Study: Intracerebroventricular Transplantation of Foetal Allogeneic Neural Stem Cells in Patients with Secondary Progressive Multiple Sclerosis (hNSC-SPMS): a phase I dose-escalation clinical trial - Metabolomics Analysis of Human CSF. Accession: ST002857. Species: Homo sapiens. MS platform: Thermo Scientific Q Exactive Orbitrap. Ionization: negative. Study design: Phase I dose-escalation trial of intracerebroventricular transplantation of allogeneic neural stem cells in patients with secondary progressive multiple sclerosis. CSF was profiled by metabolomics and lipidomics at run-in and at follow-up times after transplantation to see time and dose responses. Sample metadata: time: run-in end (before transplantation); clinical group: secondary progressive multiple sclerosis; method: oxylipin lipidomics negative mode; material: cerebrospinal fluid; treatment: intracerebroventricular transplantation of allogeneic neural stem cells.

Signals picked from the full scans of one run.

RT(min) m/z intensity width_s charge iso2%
0.73 226.966 1.6e5 2 - -
0.73 207.050 1.5e5 6 - -
0.73 148.050 1.5e5 3 - -
0.73 542.748 1.5e5 2 - -
0.73 422.836 1.5e5 1 - -
0.73 538.754 1.5e5 2 - -
0.73 124.050 1.5e5 5 - -
0.73 151.060 1.4e5 3 - -
0.73 364.878 1.4e5 2 - -
0.73 115.919 1.3e5 6 - -
0.73 658.665 1.3e5 2 - -
0.73 388.922 1.2e5 2 - -
0.73 172.940 1.1e5 1 - -
0.73 424.834 1.1e5 1 - -
0.73 240.929 1.0e5 2 - -
0.73 232.897 9.3e4 2 - -
0.73 598.710 2.9e5 2 - -
0.73 197.022 2.9e5 6 - -
0.73 238.931 2.9e5 2 - -
0.73 213.049 1.8e5 2 - -
0.73 306.919 1.4e5 2 - -
0.73 596.712 1.2e5 2 - -
0.73 358.843 1.2e5 2 - -
0.73 130.943 1.1e5 4 - -
0.73 274.896 9.0e4 2 - -
0.74 199.019 1.0e5 2 - -
0.74 123.055 9.9e4 4 - -
0.74 256.059 7.6e4 2 - -
0.74 150.066 2.2e5 4 - -
0.74 215.362 1.6e5 1 - -
0.74 176.900 1.2e5 3 - -
0.74 122.035 8.9e4 2 - -
0.74 561.590 8.6e4 1 - -
0.74 598.556 7.4e4 2 - -
0.74 440.846 6.6e4 2 - -
0.75 294.815 1.1e5 8 - -
0.75 791.465 7.2e4 2 - -
0.76 252.901 8.1e4 2 - -
0.76 164.926 1.2e5 3 - -
0.76 254.898 9.6e4 2 - -
0.76 238.891 7.1e4 3 - -
0.76 242.979 7.0e4 3 - -
0.76 355.893 7.0e4 4 - -
0.76 136.032 5.0e4 4 - -
0.76 116.070 4.8e4 2 - -
0.77 154.897 2.5e5 4 - -
0.77 156.894 1.7e5 4 - -
0.77 197.031 5.2e4 3 - -
0.77 272.812 4.5e4 2 - -
0.77 130.086 5.3e4 4 - -
0.77 142.998 5.1e4 2 - -
0.77 126.902 4.9e4 4 - -
0.77 730.447 4.4e4 2 - -
0.77 128.899 4.1e4 2 - -
0.77 540.594 4.1e4 3 - -
0.78 134.882 1.5e5 4 - -
0.78 180.066 1.4e5 7 - -
0.78 243.931 5.0e4 3 - -
0.78 610.535 4.8e4 3 - -
0.78 174.828 4.4e4 2 - -
0.78 188.847 4.3e4 2 - -
0.78 424.677 4.0e4 3 - -
0.78 307.915 3.4e4 2 - -
0.78 305.918 2.9e5 3 - -
0.78 136.890 2.7e5 3 - -
0.78 170.832 2.4e5 3 - -
0.78 339.898 1.7e5 3 - -
0.78 341.895 1.7e5 2 - -
0.78 168.835 1.5e5 3 - -
0.78 248.803 1.2e5 5 - -
0.78 172.829 1.2e5 3 - -
0.78 554.574 9.6e4 4 - -
0.78 436.660 9.5e4 4 - -
0.78 244.809 9.2e4 5 - -
0.78 180.859 8.7e4 5 - -
0.78 135.894 8.5e4 3 - -
0.78 440.655 6.8e4 4 - -
0.78 159.844 6.6e4 3 - -
0.78 267.944 6.1e4 3 - -
0.78 174.860 5.7e4 4 - -
0.78 343.892 5.4e4 3 - -
0.78 182.861 4.5e4 3 - -
0.78 616.527 4.2e4 2 - -
0.79 255.840 2.9e5 3 - -
0.79 264.781 2.4e5 4 - -
0.79 155.865 2.2e5 2 - -
0.79 257.819 2.1e5 5 - -
0.79 255.822 1.8e5 5 - -
0.79 217.866 1.6e5 3 - -
0.79 306.762 1.3e5 5 - -
0.79 166.835 1.3e5 4 - -
0.79 438.657 1.2e5 3 - -
0.79 219.845 1.0e5 6 - -
0.79 219.863 1.0e5 3 - -
0.79 257.837 1.0e5 3 - -
0.79 266.778 8.8e4 3 - -
0.79 556.571 8.2e4 3 - -
0.79 133.886 8.2e4 4 - -
0.79 302.768 7.9e4 4 - -
0.79 221.842 7.9e4 5 - -
0.79 612.533 7.8e4 3 - -
0.79 259.816 7.7e4 4 - -
0.79 318.746 7.3e4 4 - -
0.79 552.577 7.2e4 3 - -
0.79 494.619 7.1e4 3 - -
0.79 378.701 6.5e4 4 - -
0.79 177.859 6.2e4 4 - -
0.79 364.721 6.1e4 4 - -
0.79 324.737 5.8e4 3 - -
0.79 228.952 5.6e4 4 - -
0.79 480.638 5.6e4 3 - -
0.79 228.993 5.5e4 3 - -
0.79 670.491 5.5e4 2 - -
0.79 672.489 5.4e4 3 - -
0.79 422.679 4.9e4 3 - -
0.79 478.641 4.3e4 3 - -
0.79 558.569 4.3e4 2 - -
0.79 137.891 3.6e4 1 - -
0.79 366.718 3.3e4 3 - -
0.79 206.822 3.1e4 2 - -
0.79 250.947 2.8e4 2 - -
0.80 253.843 3.1e5 3 - -
0.80 260.787 2.7e5 4 - -
0.80 304.765 1.5e5 5 - -
0.80 322.740 1.2e5 4 - -
0.80 496.615 8.5e4 3 - -
0.80 174.839 8.1e4 2 - -
0.80 274.105 7.7e4 6 - -
0.80 204.825 7.6e4 3 - -
0.80 614.530 7.5e4 3 - -
0.80 114.933 7.5e4 5 - -
0.80 308.759 7.1e4 4 - -
0.80 498.612 6.7e4 3 - -
0.80 380.698 6.7e4 4 - -
0.80 202.828 5.6e4 3 - -
0.80 642.691 5.3e4 3 - -
0.80 420.682 4.6e4 3 - -
0.80 382.695 3.8e4 3 - -
0.80 482.635 3.8e4 3 - -
0.80 255.858 3.8e4 2 - -
0.80 720.150 3.7e4 4 - -
0.80 366.864 3.6e4 2 - -
0.80 254.962 3.4e4 2 - -
0.80 158.846 2.5e5 4 - -
0.80 148.863 2.2e5 4 - -
0.80 320.743 1.4e5 4 - -
0.80 250.954 1.4e5 3 - -
0.80 251.863 1.1e5 3 - -
0.80 232.988 1.1e5 6 - -
0.80 172.842 8.3e4 2 - -
0.80 169.833 7.9e4 4 - -
0.80 523.711 6.8e4 3 - -
0.80 395.825 6.2e4 5 - -
0.80 252.951 6.1e4 3 - -
0.80 178.858 6.0e4 5 - -
0.80 404.686 5.1e4 5 - -
0.80 538.597 4.9e4 4 - -
0.80 585.664 4.6e4 1 - -
0.80 346.728 4.4e4 4 - -
0.80 644.689 4.4e4 4 - -
0.80 171.830 3.9e4 3 - -
0.80 308.906 3.2e4 4 - -
0.80 354.770 3.2e4 3 - -
0.80 228.965 3.0e4 4 - -
0.81 167.833 1.8e5 7 - -
0.81 308.099 1.7e5 13 - -
0.81 468.815 8.4e4 4 - -
0.81 212.020 6.9e4 6 - -
0.81 140.011 6.7e4 22 - -
0.81 373.818 6.0e4 4 - -
0.81 455.781 5.8e4 4 - -
0.81 524.777 5.6e4 3 - -
0.81 218.852 5.3e4 2 - -
0.81 584.733 5.3e4 4 - -
0.81 465.752 4.4e4 3 - -
0.81 290.088 4.3e4 3 - -
0.81 470.812 4.1e4 2 - -
0.81 226.816 3.9e4 4 - -
0.81 176.836 3.8e4 1 - -
0.81 170.846 3.1e4 3 - -
0.81 259.895 3.1e4 4 - -
0.81 583.139 3.0e4 5 - -
0.81 315.859 1.1e5 5 - -
0.81 253.860 1.1e5 3 - -
0.81 198.097 9.4e4 4 - -
0.81 410.857 8.7e4 4 - -
0.81 197.516 8.5e4 4 - -
0.81 196.096 8.0e4 4 - -
0.81 168.831 7.8e4 5 - -
0.81 277.913 7.5e4 8 - -
0.81 195.524 7.2e4 3 - -
0.81 525.708 6.9e4 3 - -
0.81 386.878 6.9e4 5 - -
0.81 388.874 6.5e4 5 - -
0.81 118.926 6.3e4 5 - -
0.81 397.822 5.9e4 4 - -
0.81 216.855 5.6e4 2 - -
0.81 527.705 5.3e4 3 - -
0.81 586.730 5.2e4 3 - -
0.81 467.750 5.1e4 3 - -
